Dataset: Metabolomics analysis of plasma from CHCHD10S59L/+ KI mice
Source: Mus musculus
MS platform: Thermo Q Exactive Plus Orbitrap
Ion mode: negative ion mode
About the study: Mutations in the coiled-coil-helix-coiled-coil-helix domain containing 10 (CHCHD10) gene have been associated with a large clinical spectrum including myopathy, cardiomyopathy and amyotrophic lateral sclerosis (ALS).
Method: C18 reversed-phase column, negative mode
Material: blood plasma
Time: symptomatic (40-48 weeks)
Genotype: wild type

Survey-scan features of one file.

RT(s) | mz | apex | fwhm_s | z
495 | 307.097 | 2.2e5 | 11 | -
495 | 228.124 | 2.2e5 | 4 | 1
495 | 163.039 | 2.0e5 | 4 | -
496 | 228.034 | 8.5e5 | 5 | 1
497 | 214.108 | 5.2e5 | 4 | 1
497 | 361.106 | 3.2e5 | 4 | -
497 | 119.034 | 4.0e5 | 2 | -
498 | 174.055 | 3.8e5 | 4 | -
498 | 118.926 | 3.0e5 | 9 | -
498 | 257.151 | 1.8e5 | 3 | -
499 | 258.135 | 1.8e5 | 4 | 1
500 | 118.926 | 2.7e5 | 1 | -
500 | 119.034 | 4.1e5 | 3 | -
500 | 103.919 | 6.2e5 | 27 | -
500 | 188.035 | 1.8e5 | 8 | -
502 | 377.095 | 5.5e5 | 3 | 1
502 | 118.926 | 3.2e5 | 2 | -
502 | 247.028 | 4.7e5 | 5 | 1
502 | 119.034 | 4.0e5 | 5 | -
503 | 398.102 | 6.4e5 | 4 | 1
503 | 198.113 | 5.3e5 | 4 | 1
503 | 363.121 | 4.8e5 | 3 | 1
504 | 165.055 | 2.0e5 | 4 | -
504 | 129.055 | 1.1e6 | 6 | 1
504 | 118.926 | 2.8e5 | 1 | -
506 | 315.049 | 6.6e5 | 3 | 1
506 | 347.129 | 2.2e5 | 3 | -
506 | 283.083 | 6.9e5 | 4 | 1
506 | 138.019 | 8.0e5 | 4 | 1
506 | 146.960 | 4.6e5 | 49 | -
506 | 163.039 | 1.8e5 | 4 | -
507 | 818.855 | 2.9e5 | 3 | 2
507 | 142.086 | 2.1e5 | 12 | -
507 | 118.926 | 3.0e5 | 3 | -
507 | 186.077 | 2.3e5 | 12 | -
508 | 396.124 | 2.7e5 | 3 | 1
508 | 215.092 | 4.0e5 | 6 | 1
509 | 118.926 | 3.0e5 | 2 | -
509 | 237.086 | 1.8e5 | 5 | -
510 | 118.926 | 2.9e5 | 2 | -
511 | 135.044 | 2.5e5 | 5 | -
511 | 208.061 | 1.1e6 | 3 | 1
511 | 260.054 | 4.5e5 | 4 | 1
512 | 203.092 | 5.5e5 | 9 | -
512 | 245.013 | 2.0e5 | 5 | -
513 | 242.944 | 7.3e5 | 49 | -
513 | 248.961 | 5.0e5 | 19 | -
513 | 180.972 | 4.3e5 | 25 | -
513 | 164.927 | 3.8e5 | 88 | -
513 | 219.030 | 2.3e5 | 7 | -
513 | 178.050 | 2.0e5 | 1 | -
513 | 316.948 | 1.9e5 | 20 | -
513 | 104.953 | 1.8e5 | 29 | -
513 | 102.956 | 4.8e5 | 87 | -
513 | 426.191 | 3.1e5 | 3 | 1
513 | 240.085 | 3.1e5 | 4 | -
513 | 130.086 | 3.0e5 | 4 | -
514 | 182.082 | 4.0e5 | 4 | 1
514 | 310.932 | 2.6e5 | 28 | -
514 | 173.926 | 2.4e5 | 90 | -
514 | 247.119 | 1.8e5 | 5 | -
514 | 175.959 | 1.9e5 | 78 | -
514 | 160.976 | 2.8e5 | 44 | -
514 | 242.104 | 3.0e5 | 6 | 1
514 | 187.097 | 2.8e5 | 5 | 1
515 | 283.130 | 4.8e5 | 3 | 1
515 | 240.124 | 2.2e5 | 4 | -
515 | 99.925 | 1.1e6 | 93 | -
515 | 383.193 | 2.2e5 | 3 | 1
515 | 157.011 | 2.5e5 | 88 | -
515 | 466.185 | 2.0e5 | 3 | 1
516 | 158.978 | 3.6e5 | 31 | 1
516 | 258.146 | 3.7e5 | 3 | 1
517 | 288.146 | 3.9e5 | 2 | -
517 | 315.042 | 3.1e5 | 1 | -
517 | 299.065 | 2.7e5 | 3 | -
517 | 278.117 | 2.1e5 | 2 | -
518 | 226.108 | 4.8e5 | 3 | -
518 | 118.926 | 4.7e5 | 10 | -
518 | 377.136 | 3.0e5 | 3 | -
518 | 519.161 | 2.1e5 | 3 | -
518 | 271.092 | 2.1e5 | 4 | -
518 | 315.157 | 1.8e5 | 21 | -
518 | 284.045 | 6.5e5 | 3 | -
518 | 659.273 | 6.0e5 | 3 | -
518 | 256.106 | 3.9e5 | 5 | -
518 | 616.276 | 3.2e5 | 3 | -
518 | 305.013 | 8.6e5 | 3 | -
518 | 168.102 | 7.4e5 | 4 | -
518 | 61.987 | 6.4e5 | 6 | -
518 | 307.010 | 4.2e5 | 2 | -
518 | 326.032 | 3.9e5 | 3 | -
518 | 131.943 | 3.8e5 | 2 | -
518 | 323.976 | 3.2e5 | 4 | -
518 | 317.075 | 2.7e5 | 5 | -
518 | 186.444 | 2.6e5 | 3 | -
518 | 599.306 | 2.4e5 | 3 | -
518 | 71.012 | 2.1e5 | 3 | -
518 | 99.007 | 1.8e5 | 6 | -
518 | 260.047 | 1.7e5 | 3 | -
518 | 270.075 | 9.8e5 | 4 | -
518 | 119.034 | 5.8e5 | 57 | -
518 | 217.072 | 5.5e5 | 5 | -
518 | 525.175 | 3.7e5 | 4 | -
518 | 453.176 | 3.1e5 | 4 | -
518 | 123.080 | 3.0e5 | 3 | -
518 | 672.307 | 2.9e5 | 3 | -
518 | 186.314 | 2.9e5 | 2 | -
518 | 666.291 | 2.9e5 | 3 | -
518 | 504.178 | 2.7e5 | 4 | -
518 | 605.324 | 2.4e5 | 2 | -
518 | 441.210 | 2.1e5 | 3 | -
518 | 618.271 | 2.1e5 | 2 | -
518 | 135.894 | 1.7e5 | 3 | -
519 | 518.158 | 7.4e5 | 3 | -
519 | 165.055 | 5.9e5 | 8 | -
519 | 411.191 | 5.3e5 | 3 | -
519 | 613.267 | 5.1e5 | 2 | 1
519 | 475.160 | 3.1e5 | 3 | -
519 | 488.227 | 3.0e5 | 4 | -
519 | 289.093 | 2.8e5 | 5 | -
519 | 413.170 | 2.8e5 | 3 | -
519 | 378.045 | 2.7e5 | 3 | -
519 | 479.178 | 2.4e5 | 3 | -
519 | 58.004 | 2.3e5 | 3 | -
519 | 143.034 | 2.3e5 | 35 | -
519 | 447.159 | 2.2e5 | 3 | -
519 | 271.131 | 2.2e5 | 5 | -
519 | 456.201 | 2.0e5 | 4 | -
519 | 118.932 | 1.8e5 | 5 | -
519 | 435.148 | 1.8e5 | 2 | -
519 | 472.152 | 9.9e5 | 3 | 1
519 | 270.067 | 9.4e5 | 5 | -
519 | 169.086 | 5.4e5 | 3 | -
519 | 87.007 | 4.6e5 | 93 | -
519 | 319.981 | 3.5e5 | 4 | -
519 | 302.034 | 2.7e5 | 3 | -
519 | 338.063 | 2.5e5 | 3 | -
519 | 660.276 | 2.4e5 | 3 | -
519 | 171.947 | 2.0e5 | 3 | -
519 | 306.015 | 1.7e5 | 2 | -
519 | 598.303 | 5.6e5 | 3 | -
519 | 321.978 | 5.3e5 | 4 | -
519 | 232.119 | 2.9e5 | 4 | -
519 | 800.389 | 2.6e5 | 2 | -
519 | 391.188 | 2.2e5 | 4 | -
519 | 807.407 | 1.8e5 | 2 | -
519 | 604.320 | 6.3e5 | 3 | -
519 | 117.018 | 3.0e5 | 268 | -
520 | 363.063 | 6.5e5 | 5 | -
520 | 132.867 | 4.5e5 | 44 | -
520 | 531.192 | 3.7e5 | 4 | -
520 | 334.045 | 2.1e5 | 5 | -
520 | 317.057 | 2.0e5 | 5 | -
520 | 405.144 | 2.0e5 | 2 | -
520 | 312.060 | 3.0e5 | 5 | -
520 | 565.223 | 2.1e5 | 4 | -
521 | 298.128 | 2.4e5 | 5 | -
521 | 276.083 | 2.1e5 | 6 | -
521 | 224.056 | 7.5e5 | 3 | -
521 | 160.040 | 4.0e5 | 4 | -
521 | 269.024 | 2.1e5 | 4 | -
521 | 75.007 | 7.8e5 | 100 | -
521 | 384.060 | 5.0e5 | 4 | -
521 | 390.077 | 4.3e5 | 6 | -
521 | 315.042 | 3.7e5 | 2 | -
521 | 186.178 | 3.3e5 | 3 | -
521 | 233.106 | 3.0e5 | 3 | -
521 | 100.932 | 2.2e5 | 5 | -
521 | 445.030 | 1.9e5 | 2 | -
521 | 275.024 | 2.8e5 | 4 | -
521 | 272.054 | 1.8e5 | 7 | -
521 | 215.002 | 1.7e5 | 5 | -
522 | 243.135 | 2.6e5 | 3 | -
522 | 253.029 | 2.6e5 | 5 | -
522 | 170.833 | 2.5e5 | 13 | -
522 | 233.931 | 1.8e5 | 13 | -
523 | 276.092 | 2.9e5 | 4 | 1
523 | 601.198 | 2.6e5 | 3 | 2
523 | 231.932 | 3.0e5 | 62 | -
523 | 198.936 | 2.2e5 | 32 | -
523 | 193.951 | 1.7e5 | 11 | -
524 | 227.092 | 4.3e5 | 8 | -
524 | 239.903 | 2.6e5 | 59 | -
524 | 113.925 | 9.4e5 | 93 | -
524 | 118.926 | 3.5e5 | 3 | -
524 | 302.071 | 2.9e5 | 6 | -
524 | 225.897 | 2.5e5 | 11 | -
524 | 201.889 | 1.9e5 | 6 | -
524 | 240.124 | 7.9e5 | 3 | 1
524 | 87.007 | 3.7e5 | 96 | -
524 | 211.918 | 3.0e5 | 7 | -
525 | 238.122 | 5.4e5 | 5 | 1
525 | 117.918 | 5.3e5 | 11 | -
525 | 248.151 | 1.0e6 | 5 | -
525 | 230.140 | 9.3e5 | 3 | 1
525 | 220.061 | 2.9e5 | 3 | 1
525 | 177.956 | 2.8e5 | 60 | -
525 | 224.106 | 2.5e5 | 3 | -
525 | 132.922 | 5.2e5 | 79 | -
525 | 136.871 | 1.9e5 | 7 | -
525 | 231.087 | 1.8e5 | 6 | -
525 | 333.120 | 3.5e5 | 4 | 1
526 | 103.919 | 6.4e5 | 23 | -
526 | 172.097 | 6.1e5 | 4 | 1
526 | 180.015 | 2.4e5 | 11 | -
527 | 196.010 | 1.0e6 | 6 | -
527 | 300.157 | 2.7e5 | 9 | 1
527 | 287.114 | 2.7e5 | 4 | 1
527 | 454.239 | 2.5e5 | 3 | 1
527 | 494.178 | 2.4e5 | 3 | 1
528 | 314.173 | 2.1e5 | 8 | -
528 | 266.995 | 3.8e5 | 5 | 1
528 | 132.048 | 3.1e5 | 12 | -
528 | 315.107 | 2.2e5 | 4 | -
529 | 120.044 | 6.2e5 | 4 | 1
529 | 259.014 | 4.0e5 | 5 | -
529 | 313.152 | 3.5e5 | 5 | 1
529 | 101.060 | 2.6e5 | 9 | -
529 | 372.193 | 2.0e5 | 4 | -
529 | 258.146 | 6.5e5 | 3 | 1
529 | 196.134 | 2.0e5 | 3 | -
529 | 265.031 | 2.0e5 | 6 | -
529 | 248.117 | 4.4e5 | 3 | 1
529 | 232.023 | 3.0e5 | 4 | 1
529 | 187.014 | 1.7e5 | 6 | -
529 | 313.081 | 3.0e5 | 3 | -
529 | 188.035 | 2.4e5 | 8 | -
530 | 184.097 | 1.1e6 | 5 | 1
530 | 116.049 | 3.6e5 | 10 | -
530 | 294.096 | 2.7e5 | 4 | -
530 | 173.925 | 1.9e5 | 12 | -
531 | 201.113 | 9.5e5 | 3 | 1
532 | 474.212 | 2.1e5 | 4 | -
532 | 118.926 | 3.1e5 | 3 | -
532 | 244.119 | 3.2e5 | 5 | 1
532 | 243.124 | 2.1e5 | 7 | -
532 | 556.215 | 2.1e5 | 4 | 1
532 | 124.006 | 1.8e5 | 6 | -
532 | 211.097 | 1.7e5 | 6 | -
533 | 456.201 | 1.1e6 | 4 | 1
533 | 109.065 | 2.6e5 | 2 | -
533 | 160.039 | 1.7e5 | 4 | -
534 | 391.136 | 9.5e5 | 4 | -
534 | 207.066 | 5.9e5 | 6 | -
534 | 385.118 | 3.5e5 | 4 | -
534 | 400.083 | 3.2e5 | 3 | 1
534 | 290.010 | 2.8e5 | 6 | -
534 | 393.010 | 2.1e5 | 6 | -
534 | 211.038 | 6.5e5 | 6 | -
534 | 304.026 | 3.7e5 | 6 | -
534 | 253.023 | 3.2e5 | 6 | 1
534 | 273.008 | 2.9e5 | 7 | -
534 | 239.997 | 1.8e5 | 11 | -
534 | 359.126 | 7.9e5 | 3 | 1
534 | 129.091 | 4.5e5 | 5 | 1
534 | 109.065 | 3.4e5 | 4 | -
534 | 294.989 | 2.8e5 | 5 | -
534 | 385.993 | 2.4e5 | 6 | 1
534 | 407.099 | 2.3e5 | 4 | 1
535 | 318.005 | 9.5e5 | 6 | 1
535 | 117.918 | 4.5e5 | 4 | -
535 | 118.926 | 3.4e5 | 3 | -
535 | 275.008 | 2.2e5 | 6 | -
535 | 256.119 | 1.9e5 | 3 | -
535 | 413.118 | 3.6e5 | 5 | 1
535 | 240.085 | 2.9e5 | 4 | -
535 | 242.140 | 1.1e6 | 3 | 1
535 | 325.022 | 5.7e5 | 7 | 1
535 | 331.039 | 4.9e5 | 7 | -
535 | 231.040 | 2.1e5 | 5 | -
536 | 114.933 | 6.1e5 | 6 | -
537 | 118.926 | 3.0e5 | 2 | -
537 | 201.076 | 1.9e5 | 7 | -
538 | 299.114 | 2.0e5 | 6 | 1
539 | 128.034 | 2.9e5 | 62 | -
539 | 229.108 | 8.5e5 | 4 | 1
539 | 184.097 | 4.8e5 | 4 | 1
539 | 199.097 | 3.3e5 | 5 | -
539 | 118.926 | 3.3e5 | 3 | -
539 | 217.108 | 5.0e5 | 4 | 1
540 | 259.138 | 2.1e5 | 6 | -
540 | 250.084 | 1.8e5 | 3 | -
540 | 202.108 | 8.2e5 | 4 | 1
540 | 326.123 | 1.9e5 | 6 | -
541 | 225.074 | 2.7e5 | 6 | -
541 | 228.124 | 1.8e5 | 4 | -
541 | 294.096 | 1.8e5 | 5 | -
541 | 265.049 | 2.1e5 | 3 | -
542 | 325.989 | 3.1e5 | 2 | 1
542 | 311.958 | 1.9e5 | 3 | -
542 | 250.988 | 1.1e6 | 4 | -
542 | 249.958 | 6.7e5 | 4 | -
542 | 115.075 | 3.9e5 | 14 | -
542 | 318.975 | 3.5e5 | 4 | -
542 | 257.005 | 2.4e5 | 3 | -
542 | 297.979 | 2.3e5 | 3 | -
542 | 239.929 | 1.7e5 | 3 | -
542 | 324.992 | 1.7e5 | 4 | -
543 | 272.151 | 2.0e5 | 3 | -
543 | 122.032 | 3.1e5 | 5 | -
543 | 843.402 | 2.0e5 | 3 | 1
544 | 257.094 | 3.2e5 | 4 | 1
544 | 189.002 | 5.3e5 | 6 | -
544 | 304.188 | 3.2e5 | 4 | -
544 | 118.926 | 3.3e5 | 4 | -
545 | 174.055 | 6.0e5 | 3 | -
545 | 190.050 | 4.9e5 | 3 | 1
545 | 218.046 | 2.3e5 | 3 | -
545 | 240.028 | 2.1e5 | 4 | -
545 | 519.356 | 1.7e5 | 3 | 1
545 | 259.014 | 3.6e5 | 6 | 1
546 | 188.010 | 8.6e5 | 6 | -
546 | 254.995 | 5.6e5 | 7 | 1
546 | 265.031 | 2.0e5 | 6 | -
546 | 151.039 | 2.6e5 | 4 | -
546 | 239.054 | 1.9e5 | 4 | -
547 | 127.075 | 7.0e5 | 4 | 1
547 | 194.045 | 2.8e5 | 4 | -
547 | 373.190 | 2.0e5 | 3 | 1
547 | 383.220 | 3.4e5 | 4 | 1
547 | 242.140 | 5.0e5 | 4 | 1
548 | 231.124 | 1.7e5 | 5 | -
548 | 159.102 | 3.9e5 | 4 | -
548 | 230.140 | 1.8e5 | 5 | -
548 | 241.120 | 7.1e5 | 4 | 1
548 | 218.082 | 3.9e5 | 4 | 1
550 | 369.117 | 1.8e5 | 4 | -
550 | 347.136 | 9.2e5 | 4 | 1
550 | 198.113 | 6.6e5 | 3 | 1
551 | 371.219 | 8.6e5 | 6 | 1
551 | 361.191 | 2.7e5 | 4 | 1
551 | 224.129 | 2.3e5 | 7 | -
551 | 457.166 | 1.8e5 | 6 | 1
551 | 398.230 | 8.5e5 | 3 | 1
551 | 160.076 | 4.7e5 | 3 | 1
551 | 337.040 | 2.4e5 | 6 | 1
552 | 272.055 | 8.2e5 | 3 | -
552 | 118.926 | 3.1e5 | 4 | -
552 | 212.129 | 1.7e5 | 3 | -
552 | 283.167 | 2.6e5 | 5 | 1
552 | 340.042 | 1.7e5 | 3 | -
552 | 236.093 | 5.9e5 | 3 | 1
553 | 228.124 | 7.8e5 | 3 | 1
553 | 103.919 | 5.0e5 | 17 | -
553 | 581.339 | 2.2e5 | 3 | 1
553 | 322.128 | 1.8e5 | 3 | -
554 | 183.066 | 2.3e5 | 3 | -
554 | 210.150 | 1.9e5 | 3 | -
555 | 201.113 | 5.2e5 | 4 | 1
555 | 229.108 | 4.8e5 | 5 | -
555 | 197.081 | 2.1e5 | 3 | -
555 | 114.933 | 5.9e5 | 17 | -
555 | 357.204 | 5.9e5 | 5 | 1
555 | 242.140 | 5.8e5 | 3 | 1
555 | 198.150 | 3.3e5 | 3 | -
556 | 257.103 | 8.5e5 | 4 | 1
556 | 244.119 | 1.8e5 | 4 | -
556 | 169.086 | 1.7e5 | 6 | -
557 | 203.002 | 6.1e5 | 7 | -
557 | 118.926 | 3.0e5 | 4 | -
557 | 183.004 | 1.8e5 | 4 | -
557 | 371.902 | 1.7e5 | 36 | -
557 | 227.092 | 7.8e5 | 4 | 1
558 | 229.119 | 4.2e5 | 4 | 1
558 | 251.102 | 2.6e5 | 4 | -
558 | 355.225 | 4.3e5 | 3 | 1
558 | 261.135 | 4.1e5 | 5 | -
559 | 254.140 | 3.8e5 | 4 | -
559 | 307.134 | 2.9e5 | 3 | -
559 | 245.103 | 4.5e5 | 4 | 1
559 | 560.291 | 2.3e5 | 4 | 1
560 | 245.151 | 6.2e5 | 4 | 1
561 | 263.091 | 8.9e5 | 4 | 1
561 | 238.072 | 7.0e5 | 3 | -
561 | 331.078 | 2.2e5 | 4 | 1
562 | 146.960 | 5.2e5 | 55 | -
562 | 331.098 | 2.2e5 | 4 | 1
562 | 485.107 | 1.8e5 | 4 | 1
562 | 308.112 | 3.5e5 | 3 | 1
563 | 353.209 | 1.0e6 | 3 | 1
563 | 574.306 | 2.6e5 | 4 | 1
563 | 118.926 | 3.3e5 | 2 | -
563 | 247.996 | 1.7e5 | 5 | -
564 | 197.093 | 6.8e5 | 3 | 1
564 | 239.090 | 2.7e5 | 6 | -
566 | 171.102 | 2.1e5 | 4 | -
566 | 306.102 | 3.0e5 | 5 | 1
566 | 118.926 | 2.9e5 | 2 | -
566 | 283.119 | 6.5e5 | 4 | 1
567 | 369.204 | 7.6e5 | 3 | 1
567 | 359.175 | 1.7e5 | 3 | 1
567 | 455.150 | 3.1e5 | 3 | 1
567 | 185.081 | 2.7e5 | 8 | 1
567 | 336.105 | 2.3e5 | 3 | -
567 | 259.119 | 2.3e5 | 5 | -
567 | 433.256 | 6.2e5 | 4 | 1
567 | 285.182 | 4.4e5 | 3 | 1
567 | 322.128 | 3.7e5 | 3 | 1
567 | 373.178 | 2.5e5 | 3 | 1
